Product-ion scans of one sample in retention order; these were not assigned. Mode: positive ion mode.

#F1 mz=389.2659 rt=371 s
123.1145, 21%
129.0650, 24%
130.9985, 22%
147.0345, 24%
164.0778, 22%
197.0542, 20%
215.0445, 23%
228.0683, 22%
265.1874, 20%
278.1534, 21%
289.0994, 23%
293.0550, 20%
371.2579, 22%
389.2632, 100%

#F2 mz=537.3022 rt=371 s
104.1070, 54%
131.0873, 6%
132.1026, 12%
155.0562, 8%
219.1379, 7%
220.9565, 7%
223.0975, 7%
268.1807, 8%
303.1500, 7%
309.1987, 7%
354.2798, 7%
471.2348, 7%
475.2872, 9%
537.3043, 100%

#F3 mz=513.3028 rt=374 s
98.9849, 5%
137.0959, 8%
161.0990, 6%
183.0832, 5%
192.0884, 6%
227.1769, 7%
262.0633, 5%
268.1649, 7%
388.1135, 5%
403.3191, 6%
510.3207, 6%
511.3245, 14%
511.3448, 11%
513.3048, 100%

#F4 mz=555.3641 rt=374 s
184.0697, 11%
233.0917, 12%
259.1671, 10%
273.1854, 10%
275.1603, 42%
276.1678, 17%
289.1569, 40%
290.1531, 15%
387.2502, 13%
477.3407, 15%
495.3499, 28%
496.3551, 19%
553.3444, 11%
555.3664, 100%

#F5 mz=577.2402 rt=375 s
134.9990, 2%
136.1251, 2%
142.9373, 4%
168.0326, 3%
242.2243, 2%
251.1796, 3%
288.9781, 3%
304.8577, 4%
304.9913, 100%
305.9933, 14%
306.9877, 6%
353.2548, 3%
392.2845, 2%
577.2411, 12%

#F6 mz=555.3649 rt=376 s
141.1253, 3%
184.0748, 6%
259.1678, 29%
260.1720, 8%
261.1479, 3%
275.1642, 10%
477.3398, 3%
479.3494, 3%
495.3434, 30%
496.3566, 7%
497.3562, 7%
553.2912, 4%
553.3463, 4%
555.3665, 100%

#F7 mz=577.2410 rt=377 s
142.9405, 15%
162.1339, 12%
219.0265, 15%
226.9821, 13%
240.1938, 26%
265.1427, 11%
304.9925, 100%
305.9944, 24%
315.1985, 15%
339.1694, 15%
353.9923, 12%
360.1711, 14%
481.3690, 17%
577.2415, 34%

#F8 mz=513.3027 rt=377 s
143.0824, 21%
147.1193, 39%
159.1198, 17%
176.0802, 17%
188.1535, 16%
200.0468, 19%
203.1116, 20%
205.1142, 18%
229.1551, 16%
268.1691, 100%
313.1278, 19%
344.3016, 17%
511.3443, 32%
513.3051, 65%

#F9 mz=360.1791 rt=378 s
97.0326, 66%
147.0302, 89%
156.0339, 91%
172.0473, 83%
177.1593, 94%
191.0211, 84%
219.0472, 90%
237.0649, 92%
293.0522, 100%
339.2941, 94%
341.1956, 76%
351.0852, 60%
358.1542, 79%
360.1788, 71%

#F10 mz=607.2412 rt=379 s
109.0658, 10%
261.0786, 8%
271.0080, 9%
290.1704, 14%
341.2124, 12%
384.0859, 8%
453.1642, 14%
457.2497, 10%
463.3333, 9%
525.3215, 100%
526.3225, 70%
527.3281, 17%
528.3267, 9%
549.2845, 10%

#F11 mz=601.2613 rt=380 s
171.1244, 11%
194.0823, 13%
195.1122, 11%
217.0810, 10%
252.1837, 13%
336.1486, 12%
406.1579, 14%
441.2796, 15%
511.2275, 11%
519.2608, 11%
523.3116, 14%
525.3219, 31%
599.2474, 11%
601.2646, 100%

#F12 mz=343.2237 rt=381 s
119.0828, 65%
121.1048, 73%
133.1012, 65%
141.0733, 62%
144.0793, 100%
145.1012, 99%
146.0918, 99%
148.1156, 67%
159.1193, 65%
164.1064, 64%
165.0842, 75%
192.1106, 98%
212.1482, 65%
312.1954, 63%

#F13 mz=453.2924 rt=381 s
128.0331, 30%
137.0607, 18%
190.0968, 33%
201.1641, 25%
217.0899, 17%
228.0659, 17%
270.1928, 20%
366.2603, 37%
367.2664, 19%
369.1515, 18%
396.2682, 20%
409.2626, 18%
429.2014, 18%
453.2911, 100%

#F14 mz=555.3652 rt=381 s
95.0861, 14%
109.1015, 26%
123.1175, 16%
188.1781, 10%
190.9978, 18%
239.2371, 38%
257.2435, 12%
313.2730, 100%
314.2744, 14%
495.3405, 16%
496.3492, 11%
497.3602, 14%
553.3499, 12%
555.3688, 66%

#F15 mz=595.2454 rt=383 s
158.9641, 10%
264.9699, 14%
282.9817, 17%
300.9898, 10%
303.0467, 9%
313.2052, 10%
331.2101, 13%
369.2313, 9%
511.3470, 9%
512.3478, 13%
535.2222, 16%
559.2433, 9%
577.2292, 12%
595.2477, 100%

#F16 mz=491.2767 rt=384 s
104.1105, 21%
185.1349, 17%
187.1473, 26%
191.0993, 15%
237.1663, 22%
251.0407, 20%
255.2137, 19%
278.1105, 14%
307.1697, 27%
393.2443, 16%
401.2950, 18%
474.3381, 20%
474.3971, 14%
491.2745, 100%

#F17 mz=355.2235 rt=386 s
109.1041, 18%
121.1113, 16%
135.0660, 17%
157.0977, 18%
159.9995, 19%
165.1658, 17%
173.1280, 17%
175.0742, 18%
177.1671, 17%
184.0106, 17%
190.1404, 20%
224.1573, 17%
237.0793, 18%
355.2237, 100%

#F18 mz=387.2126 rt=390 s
109.0675, 65%
110.1071, 59%
147.1141, 83%
165.0530, 66%
183.0800, 75%
184.1290, 72%
190.1702, 66%
216.1314, 76%
267.0931, 59%
275.1179, 60%
284.1162, 63%
328.1538, 59%
355.1792, 91%
387.2180, 100%

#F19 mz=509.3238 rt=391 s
104.1070, 4%
151.0751, 5%
173.1319, 3%
236.9289, 3%
339.1913, 5%
341.1618, 4%
357.2040, 5%
385.2014, 3%
447.2113, 4%
448.2206, 4%
491.3105, 10%
492.3163, 4%
507.2598, 5%
509.3240, 100%

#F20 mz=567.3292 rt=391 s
135.0890, 6%
163.0827, 5%
355.1870, 7%
365.1846, 8%
439.2361, 6%
449.1937, 6%
479.4138, 5%
505.2880, 14%
507.3069, 45%
508.3153, 14%
509.3129, 12%
564.3311, 6%
565.3163, 31%
567.3299, 100%

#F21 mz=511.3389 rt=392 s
176.1169, 1%
185.0785, 1%
187.0714, 2%
194.1267, 8%
195.1371, 1%
339.1831, 1%
340.1978, 1%
358.2089, 2%
359.2116, 1%
440.2006, 2%
493.3290, 3%
494.3348, 1%
509.3236, 11%
511.3416, 100%

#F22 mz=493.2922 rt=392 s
130.1595, 7%
133.0613, 7%
172.0758, 8%
217.0339, 10%
223.0146, 8%
248.1670, 7%
257.2514, 8%
312.0157, 7%
325.1751, 12%
327.2326, 9%
474.3949, 9%
475.2883, 9%
491.7451, 8%
493.2939, 100%

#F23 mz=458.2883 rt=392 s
105.0669, 19%
107.0904, 15%
121.0975, 20%
135.1215, 19%
161.1343, 15%
163.1057, 15%
188.0689, 34%
189.1866, 15%
237.1589, 16%
311.2188, 89%
312.2221, 19%
456.2446, 16%
456.3059, 18%
458.2888, 100%

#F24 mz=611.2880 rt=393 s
175.1517, 18%
251.1417, 19%
370.2147, 21%
434.8472, 20%
493.3274, 71%
526.3278, 64%
527.3276, 23%
538.2502, 21%
549.2815, 74%
550.2789, 24%
553.3455, 96%
554.3478, 43%
567.2994, 55%
611.2876, 100%

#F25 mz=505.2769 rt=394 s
96.0859, 10%
104.1042, 10%
127.0014, 17%
129.0158, 88%
149.1311, 14%
150.1320, 11%
162.1362, 10%
171.0357, 17%
176.9973, 10%
215.0097, 19%
233.0271, 100%
402.1724, 11%
465.3266, 13%
503.3541, 12%

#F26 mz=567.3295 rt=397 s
144.0790, 19%
150.9920, 19%
249.0549, 18%
285.0164, 19%
309.1501, 20%
334.2354, 18%
362.2320, 20%
440.3340, 18%
505.2873, 23%
507.3022, 18%
508.3029, 25%
509.3141, 22%
523.2328, 20%
567.3303, 100%

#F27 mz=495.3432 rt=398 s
164.9433, 19%
177.1113, 24%
269.1712, 15%
313.2746, 16%
327.2281, 30%
328.2295, 14%
341.1786, 22%
345.2350, 29%
355.2132, 21%
411.2962, 23%
455.3175, 17%
493.2910, 67%
493.4178, 24%
495.3427, 100%

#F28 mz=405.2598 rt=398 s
110.9734, 22%
167.0329, 20%
177.0848, 14%
202.1402, 15%
237.1066, 14%
239.0719, 14%
241.0423, 15%
341.1769, 100%
342.1805, 26%
343.1986, 15%
359.1912, 61%
360.1956, 30%
387.2487, 43%
388.2487, 20%

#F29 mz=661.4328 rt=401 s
191.0704, 12%
311.2193, 14%
325.2095, 17%
339.1909, 9%
341.2067, 100%
342.2145, 33%
343.2215, 36%
344.2312, 14%
355.1883, 15%
357.2007, 9%
365.1258, 8%
373.1999, 11%
643.4165, 8%
659.4046, 8%

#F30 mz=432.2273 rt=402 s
119.0875, 6%
137.0602, 6%
147.0797, 12%
164.1116, 6%
171.1011, 5%
190.1105, 6%
207.0685, 6%
243.0934, 6%
253.0759, 6%
363.1979, 6%
396.2513, 16%
397.2562, 9%
397.3267, 6%
432.2267, 100%

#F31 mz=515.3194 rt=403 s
121.0610, 13%
137.0602, 14%
213.1000, 14%
232.9213, 14%
252.1416, 15%
265.0812, 17%
290.6962, 14%
363.2062, 15%
366.1750, 16%
416.0888, 15%
471.1066, 14%
511.3656, 14%
513.3629, 21%
515.3258, 100%

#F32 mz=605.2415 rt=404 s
145.1009, 5%
171.1269, 6%
201.0895, 5%
297.2506, 7%
339.2167, 7%
373.1768, 6%
394.2063, 6%
513.8116, 6%
523.3063, 22%
524.3153, 10%
525.3187, 100%
526.3248, 22%
527.3328, 6%
605.2390, 16%

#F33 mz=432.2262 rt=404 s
147.1168, 28%
159.0418, 21%
171.0045, 23%
197.0992, 21%
201.0500, 30%
201.1657, 22%
274.1455, 36%
341.0997, 23%
353.1238, 26%
363.1987, 21%
365.2040, 31%
368.1919, 21%
393.2349, 24%
432.2292, 100%

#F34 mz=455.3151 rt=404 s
107.0908, 29%
109.1034, 30%
121.1025, 35%
135.1203, 41%
173.1311, 40%
175.1472, 48%
177.0876, 42%
188.0660, 27%
303.1570, 36%
309.1152, 29%
321.1678, 71%
362.3480, 36%
385.1665, 100%
453.2370, 32%

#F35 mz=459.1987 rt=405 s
95.0834, 11%
109.1008, 11%
147.1174, 11%
165.0188, 14%
173.1336, 13%
257.1551, 12%
258.1580, 11%
299.1597, 27%
303.1556, 40%
321.1687, 27%
322.1760, 13%
385.1628, 100%
386.1637, 27%
459.1995, 93%

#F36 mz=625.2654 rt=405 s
150.1288, 10%
160.1227, 12%
173.0979, 11%
315.1439, 13%
318.6735, 12%
357.1777, 15%
428.8912, 12%
537.2692, 13%
549.2505, 13%
552.2469, 14%
581.2866, 16%
607.2573, 31%
608.2603, 11%
625.2680, 100%

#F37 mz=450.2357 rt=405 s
91.0582, 25%
121.0980, 23%
169.1073, 31%
191.0909, 20%
253.1149, 25%
259.1329, 21%
275.1148, 25%
287.1487, 28%
315.1294, 60%
318.1640, 22%
367.1688, 20%
385.2483, 21%
448.2221, 62%
450.2360, 100%

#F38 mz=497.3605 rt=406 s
175.1076, 3%
176.1185, 3%
191.1040, 6%
259.1640, 5%
327.2262, 9%
328.2354, 6%
345.2303, 4%
355.2365, 3%
411.2871, 5%
477.3247, 4%
479.3505, 4%
481.3753, 3%
495.3447, 14%
497.3621, 100%

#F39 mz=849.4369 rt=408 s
261.1396, 6%
277.0299, 6%
309.1158, 100%
310.1196, 15%
327.1265, 28%
375.2462, 8%
397.2337, 6%
404.1070, 6%
444.2102, 6%
473.2927, 7%
497.2518, 6%
499.3792, 14%
581.2257, 8%
766.2534, 7%

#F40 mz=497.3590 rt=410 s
165.0944, 17%
194.1128, 17%
194.1322, 17%
198.0476, 17%
226.9621, 19%
234.1225, 19%
238.1317, 17%
258.1891, 37%
327.2269, 19%
345.2438, 19%
465.2799, 19%
476.4086, 17%
495.3462, 32%
497.3654, 100%

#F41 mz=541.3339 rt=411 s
162.9404, 8%
173.0796, 8%
176.9921, 9%
226.9547, 10%
243.0517, 7%
252.2750, 7%
395.4793, 11%
424.4597, 7%
455.2711, 8%
461.2267, 14%
471.3329, 9%
480.4689, 7%
539.3389, 13%
541.3347, 100%

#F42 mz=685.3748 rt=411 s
233.1608, 6%
237.2323, 9%
258.8702, 6%
333.2171, 9%
350.8875, 6%
352.2273, 8%
354.1816, 100%
355.1889, 51%
365.2119, 7%
399.2640, 6%
409.2151, 8%
487.3070, 6%
597.2806, 7%
683.4371, 8%

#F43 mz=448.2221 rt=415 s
96.0802, 5%
123.0573, 5%
134.0941, 6%
145.0650, 6%
158.9716, 7%
163.0744, 6%
174.1366, 7%
295.1770, 8%
316.1424, 5%
359.1772, 7%
384.2553, 8%
433.0191, 5%
446.2458, 10%
448.2234, 100%

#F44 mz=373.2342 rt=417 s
110.9820, 22%
121.1289, 19%
141.1276, 21%
145.0987, 19%
149.0981, 18%
163.1033, 20%
166.0829, 21%
176.1397, 22%
193.0883, 23%
216.0589, 20%
273.2305, 20%
309.2100, 22%
343.1983, 21%
371.3487, 100%

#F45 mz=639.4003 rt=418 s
107.9712, 17%
180.9032, 18%
326.1426, 19%
330.2236, 23%
343.2131, 22%
373.2475, 36%
436.9002, 19%
485.3079, 18%
494.8141, 17%
602.8981, 19%
607.2810, 18%
620.4052, 22%
637.3430, 28%
639.4083, 100%

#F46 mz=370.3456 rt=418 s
99.0820, 9%
129.0495, 10%
151.1145, 9%
153.0608, 10%
157.1029, 10%
169.1050, 9%
175.1334, 13%
202.1494, 10%
210.8948, 9%
265.1427, 9%
286.8778, 10%
311.1764, 9%
324.3265, 8%
370.3458, 100%

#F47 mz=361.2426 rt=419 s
97.0659, 20%
102.9534, 52%
104.9691, 76%
109.1011, 22%
122.9809, 66%
173.1245, 22%
189.8389, 21%
205.0686, 18%
211.1001, 19%
217.1045, 25%
243.1360, 18%
253.9885, 22%
296.2944, 21%
361.2439, 100%

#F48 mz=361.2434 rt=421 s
102.9537, 38%
104.9687, 73%
105.0704, 15%
118.0429, 16%
122.9793, 59%
131.0873, 15%
133.0636, 13%
133.1010, 12%
137.0927, 13%
161.1041, 14%
169.0971, 13%
195.1177, 13%
201.1629, 13%
361.2445, 100%

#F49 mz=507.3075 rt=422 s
105.0669, 9%
157.0978, 10%
215.1120, 10%
227.0659, 13%
233.0047, 47%
289.1642, 11%
296.1298, 14%
300.1675, 9%
340.2770, 10%
352.1784, 9%
354.1817, 36%
423.2475, 10%
463.2130, 11%
507.3061, 100%

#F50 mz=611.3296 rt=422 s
116.9858, 19%
119.0526, 20%
136.0787, 18%
185.0028, 16%
265.1101, 17%
305.2019, 19%
325.1332, 16%
498.2489, 35%
499.2694, 35%
555.1579, 17%
568.2640, 16%
568.3034, 20%
609.3307, 28%
611.3291, 100%

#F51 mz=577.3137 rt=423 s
149.1032, 17%
165.0895, 15%
265.7689, 15%
285.1650, 14%
295.1701, 14%
297.1862, 16%
457.2715, 60%
458.2762, 33%
459.2775, 20%
511.2086, 14%
517.3059, 29%
575.3762, 17%
575.4199, 23%
577.3168, 100%

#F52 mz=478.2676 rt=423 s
109.0680, 15%
174.1290, 16%
194.9486, 15%
249.1938, 19%
251.1234, 17%
265.1075, 16%
379.1659, 16%
393.2361, 24%
433.1942, 28%
434.1876, 16%
442.2914, 100%
443.2952, 23%
475.4182, 37%
478.2711, 32%

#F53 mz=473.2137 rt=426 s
109.0365, 18%
165.0941, 18%
221.1163, 19%
249.1239, 18%
275.1704, 20%
299.1594, 20%
303.1562, 26%
304.1558, 29%
321.1698, 91%
325.1384, 22%
343.1693, 20%
399.1792, 69%
446.2334, 19%
473.2135, 100%

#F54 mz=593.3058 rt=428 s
221.1434, 15%
249.1524, 17%
255.2066, 21%
260.2235, 18%
295.1670, 20%
317.1427, 18%
330.2234, 16%
367.0714, 18%
509.3226, 40%
510.2919, 15%
512.3495, 30%
520.6368, 17%
534.3012, 19%
593.3077, 100%

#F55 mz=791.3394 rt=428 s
151.0826, 19%
241.1908, 18%
365.2192, 27%
381.2085, 18%
399.2206, 24%
403.2949, 20%
411.2350, 21%
468.0655, 21%
485.2493, 19%
497.2558, 20%
520.2373, 18%
654.1016, 19%
789.3467, 58%
791.3377, 100%

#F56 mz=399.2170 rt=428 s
157.9943, 17%
159.0083, 100%
160.0087, 16%
161.0068, 19%
163.0040, 11%
173.1268, 12%
263.1240, 11%
263.2015, 15%
276.0896, 13%
279.0904, 12%
312.1719, 24%
313.1830, 23%
330.1328, 11%
399.2223, 11%

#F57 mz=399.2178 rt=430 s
135.1192, 6%
157.9991, 11%
159.0079, 100%
160.0065, 10%
184.1132, 6%
187.1473, 9%
233.1427, 8%
246.1770, 6%
263.0725, 7%
312.1669, 9%
313.1787, 14%
315.1821, 8%
317.1992, 6%
399.2122, 9%

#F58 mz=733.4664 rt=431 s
159.0067, 13%
194.9398, 7%
299.2023, 7%
313.1784, 9%
361.2359, 16%
379.0743, 7%
399.2159, 100%
400.2191, 37%
400.2620, 7%
402.2963, 6%
537.2327, 7%
574.8071, 7%
591.2604, 7%
667.3712, 6%

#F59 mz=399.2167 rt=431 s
115.0865, 12%
142.0749, 12%
145.1038, 15%
158.0021, 30%
159.0078, 100%
185.1220, 11%
227.1740, 13%
265.1653, 11%
271.2405, 12%
312.1705, 12%
315.1625, 20%
322.1831, 11%
350.0752, 12%
399.2163, 19%

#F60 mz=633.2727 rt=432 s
109.0990, 6%
257.1541, 5%
259.1610, 9%
315.1609, 5%
359.2284, 6%
407.3113, 8%
485.2917, 9%
551.3353, 24%
552.3419, 10%
553.1499, 6%
553.3521, 100%
554.2219, 5%
554.3525, 41%
555.3600, 6%

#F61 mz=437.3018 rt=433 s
145.1010, 4%
162.1336, 5%
265.1779, 4%
267.1722, 6%
281.1177, 4%
281.1722, 5%
283.1345, 5%
305.1111, 5%
334.3153, 4%
350.6633, 4%
367.2243, 11%
368.2151, 4%
435.2430, 6%
437.3027, 100%

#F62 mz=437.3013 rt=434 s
121.1003, 18%
142.9371, 18%
163.0701, 23%
184.0781, 19%
219.0115, 23%
249.1272, 23%
333.2320, 20%
360.3256, 31%
367.2200, 54%
368.2911, 20%
415.1712, 21%
415.2077, 19%
416.2505, 19%
437.3044, 100%

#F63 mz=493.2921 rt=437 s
163.0268, 4%
185.1298, 4%
186.9158, 4%
220.9317, 4%
223.0917, 4%
235.0945, 4%
259.1622, 7%
316.9068, 4%
384.2216, 4%
393.2701, 4%
425.3582, 5%
451.2820, 5%
491.3152, 7%
493.2921, 100%

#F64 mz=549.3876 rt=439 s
143.1061, 3%
271.1551, 3%
290.7569, 3%
297.1795, 100%
298.1818, 21%
336.2141, 4%
338.1866, 13%
339.1916, 5%
347.2396, 3%
447.3275, 8%
487.3499, 3%
491.3132, 74%
492.3138, 20%
494.3202, 3%

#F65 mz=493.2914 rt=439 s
107.0858, 58%
133.1013, 100%
149.0955, 50%
158.9616, 46%
160.1204, 45%
165.0533, 44%
173.1636, 50%
247.7972, 54%
284.7142, 50%
297.1766, 80%
298.0197, 47%
335.2514, 53%
359.2159, 64%
491.3126, 48%

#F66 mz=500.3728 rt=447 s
119.0849, 6%
178.8794, 6%
258.1861, 41%
259.1768, 7%
321.2005, 7%
354.2400, 6%
372.2498, 100%
373.2567, 23%
374.2609, 6%
414.2021, 6%
438.2559, 6%
461.1367, 7%
481.3615, 6%
498.3583, 8%

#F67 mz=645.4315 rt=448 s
259.1300, 18%
311.2167, 19%
341.1783, 100%
342.1809, 38%
345.1849, 13%
347.1942, 96%
357.2016, 57%
358.2074, 19%
359.1844, 9%
359.2179, 10%
375.2193, 8%
567.3497, 9%
643.4915, 9%
645.4346, 12%

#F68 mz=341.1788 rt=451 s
95.0857, 32%
105.0712, 31%
110.9738, 47%
159.0498, 39%
165.0191, 47%
171.0342, 100%
185.0898, 35%
193.0581, 45%
205.0518, 40%
223.0688, 43%
241.1067, 32%
251.1027, 33%
303.1304, 48%
336.1967, 36%

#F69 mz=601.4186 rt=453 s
248.1485, 5%
317.1810, 7%
323.1960, 100%
324.1988, 11%
325.2111, 10%
335.1860, 6%
347.1994, 6%
507.2470, 6%
520.3243, 6%
521.2736, 17%
522.2800, 9%
523.2842, 24%
524.2953, 9%
599.3969, 5%

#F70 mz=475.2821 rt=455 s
107.0835, 2%
112.0935, 3%
145.1078, 2%
193.1126, 2%
234.1279, 2%
255.1276, 2%
279.0734, 2%
301.0916, 2%
318.1760, 2%
346.2457, 2%
393.2411, 5%
409.1785, 2%
473.3480, 3%
475.2812, 100%

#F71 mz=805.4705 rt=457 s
157.1000, 14%
203.1429, 14%
219.1351, 15%
221.1533, 100%
247.1312, 16%
287.2041, 20%
288.2023, 14%
305.2117, 38%
329.1705, 20%
337.1965, 19%
361.1988, 35%
365.2295, 50%
435.2396, 21%
597.3840, 14%

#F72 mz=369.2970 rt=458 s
105.0730, 11%
160.9930, 12%
169.0557, 11%
171.0723, 11%
209.1210, 10%
245.1229, 11%
263.1211, 11%
267.1555, 14%
272.1589, 13%
280.0890, 10%
284.1974, 10%
323.1948, 11%
324.3254, 14%
369.2977, 100%

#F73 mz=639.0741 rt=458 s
352.2643, 15%
369.2982, 36%
415.2228, 26%
433.2373, 38%
434.2447, 30%
477.2261, 100%
478.2276, 28%
479.2459, 23%
520.2376, 16%
557.1584, 19%
559.1470, 16%
622.2515, 16%
637.3862, 19%
637.4213, 31%

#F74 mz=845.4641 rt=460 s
264.1677, 13%
403.2705, 15%
424.2260, 14%
429.2605, 13%
430.9090, 17%
447.2472, 16%
455.3604, 15%
493.2030, 14%
682.3323, 15%
693.4081, 14%
705.4081, 14%
746.4938, 15%
778.3640, 15%
845.4678, 100%

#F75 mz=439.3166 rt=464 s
172.1279, 18%
205.1595, 19%
215.1352, 16%
245.1071, 17%
293.1733, 29%
295.1919, 31%
306.2142, 20%
311.1865, 32%
331.2150, 16%
361.1381, 17%
408.4186, 16%
424.2263, 16%
437.2965, 23%
439.3187, 100%

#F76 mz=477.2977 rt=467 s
117.0696, 5%
219.0643, 5%
219.2175, 5%
277.1089, 5%
278.1070, 5%
299.2162, 5%
335.1854, 5%
343.1997, 5%
367.1997, 5%
368.1876, 9%
435.2848, 5%
436.2921, 5%
475.3284, 7%
477.2990, 100%

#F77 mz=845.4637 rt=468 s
93.0804, 11%
367.1975, 14%
368.1973, 14%
373.2066, 16%
389.2001, 9%
389.2587, 25%
390.2634, 22%
395.3192, 14%
477.2977, 36%
478.2974, 16%
516.2569, 15%
519.2950, 10%
829.4833, 9%
845.4693, 100%

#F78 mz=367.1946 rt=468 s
91.0536, 24%
133.0343, 34%
141.0636, 24%
163.0447, 31%
169.0155, 24%
171.0331, 26%
175.1095, 23%
179.0353, 30%
191.0365, 30%
231.0719, 34%
237.0796, 32%
249.0786, 34%
250.0831, 32%
367.1954, 100%

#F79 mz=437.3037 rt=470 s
123.1169, 76%
137.0581, 100%
137.1319, 60%
149.1302, 50%
161.1327, 51%
163.0756, 45%
163.1456, 58%
175.1471, 54%
189.0935, 55%
189.1624, 47%
203.1068, 47%
205.1195, 52%
219.1002, 45%
231.1018, 51%

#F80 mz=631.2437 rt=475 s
343.1916, 4%
349.2108, 35%
350.2156, 13%
419.2540, 4%
421.2314, 5%
422.2348, 5%
479.2751, 3%
481.2555, 14%
482.2578, 7%
489.2962, 27%
490.2984, 11%
549.3192, 100%
550.3223, 38%
551.3303, 6%

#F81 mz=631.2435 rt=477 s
325.2104, 18%
326.2119, 8%
349.2105, 100%
350.2159, 19%
351.2152, 4%
419.2577, 5%
421.2216, 4%
481.2537, 8%
482.2580, 4%
489.2983, 6%
490.3052, 8%
549.3207, 30%
550.3223, 15%
551.3254, 3%

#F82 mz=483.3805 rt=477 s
119.0068, 3%
145.1078, 4%
163.0724, 5%
191.1045, 4%
203.1437, 5%
216.0466, 3%
241.1471, 3%
255.0863, 3%
285.0865, 3%
349.2072, 5%
465.3760, 9%
466.2951, 3%
481.3669, 26%
483.3795, 100%

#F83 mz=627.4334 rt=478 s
325.2101, 92%
326.2149, 28%
349.2126, 100%
350.2110, 22%
482.2192, 19%
511.2404, 14%
537.2305, 70%
547.3174, 17%
549.3188, 23%
555.2418, 47%
581.2169, 34%
581.2833, 14%
587.2592, 39%
625.2653, 28%

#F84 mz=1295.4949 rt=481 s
610.2805, 6%
631.2582, 5%
634.2421, 5%
656.3948, 5%
659.1021, 5%
659.2477, 100%
659.3812, 7%
660.2526, 37%
660.3932, 6%
660.9969, 5%
661.2582, 10%
683.2282, 5%
957.3646, 5%
1027.5087, 6%

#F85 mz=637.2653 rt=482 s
221.1344, 15%
226.9500, 21%
249.1494, 16%
299.1939, 17%
458.2066, 16%
559.2343, 100%
560.2287, 29%
560.2808, 15%
587.2374, 25%
619.2610, 78%
620.2555, 30%
621.2692, 21%
635.2707, 18%
637.2687, 24%

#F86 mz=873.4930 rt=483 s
226.9511, 12%
321.2441, 11%
325.2045, 13%
394.9259, 11%
411.2997, 11%
434.3536, 12%
435.1919, 13%
443.1745, 13%
481.3762, 11%
482.3676, 11%
531.2530, 11%
805.5717, 13%
871.0340, 12%
873.4980, 100%

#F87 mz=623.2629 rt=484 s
164.9184, 23%
205.0941, 17%
349.2100, 42%
386.2064, 20%
417.2461, 19%
429.1762, 17%
441.2954, 17%
478.3779, 20%
503.3163, 66%
505.3076, 17%
530.7440, 18%
539.3846, 20%
621.3867, 23%
623.2687, 100%

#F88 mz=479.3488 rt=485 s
185.1299, 13%
195.0703, 15%
203.0210, 15%
256.1813, 13%
269.1792, 17%
277.1422, 16%
327.2272, 78%
328.2357, 21%
351.2450, 14%
382.3517, 18%
389.3021, 13%
435.1791, 13%
440.2422, 14%
479.3481, 100%

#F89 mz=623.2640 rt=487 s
158.9665, 20%
164.9193, 29%
191.0278, 20%
319.1927, 21%
340.2988, 24%
503.3115, 30%
520.8275, 21%
533.1902, 20%
536.2045, 26%
547.3525, 27%
593.3721, 21%
605.2941, 25%
606.2737, 26%
623.2618, 100%

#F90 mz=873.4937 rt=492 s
185.1319, 17%
233.0963, 20%
309.2119, 18%
349.2028, 19%
357.2146, 17%
363.2095, 19%
462.2092, 20%
601.0981, 19%
637.2696, 19%
645.2675, 20%
659.2958, 19%
660.2619, 17%
809.2440, 17%
873.4973, 100%

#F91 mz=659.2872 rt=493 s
135.1214, 9%
301.1541, 7%
302.2153, 7%
352.2265, 9%
359.1778, 8%
363.2286, 7%
386.2567, 7%
427.2319, 7%
497.2332, 7%
567.2561, 7%
573.2521, 9%
574.2435, 11%
630.2400, 7%
659.2874, 100%

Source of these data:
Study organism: Scleractinia
Instrument: maXis
Study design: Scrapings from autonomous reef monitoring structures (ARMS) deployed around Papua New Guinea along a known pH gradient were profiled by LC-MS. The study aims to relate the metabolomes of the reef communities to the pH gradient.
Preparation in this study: Scrapings from ARMS units extracted and analysed by LC-MS/MS on a Bruker maXis qTOF.
Setting: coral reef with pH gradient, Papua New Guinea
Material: ARMS unit scrapings
Method: maXis qTOF LC-MS
Title: Papua New Guinea pH gradient ARMS
Repository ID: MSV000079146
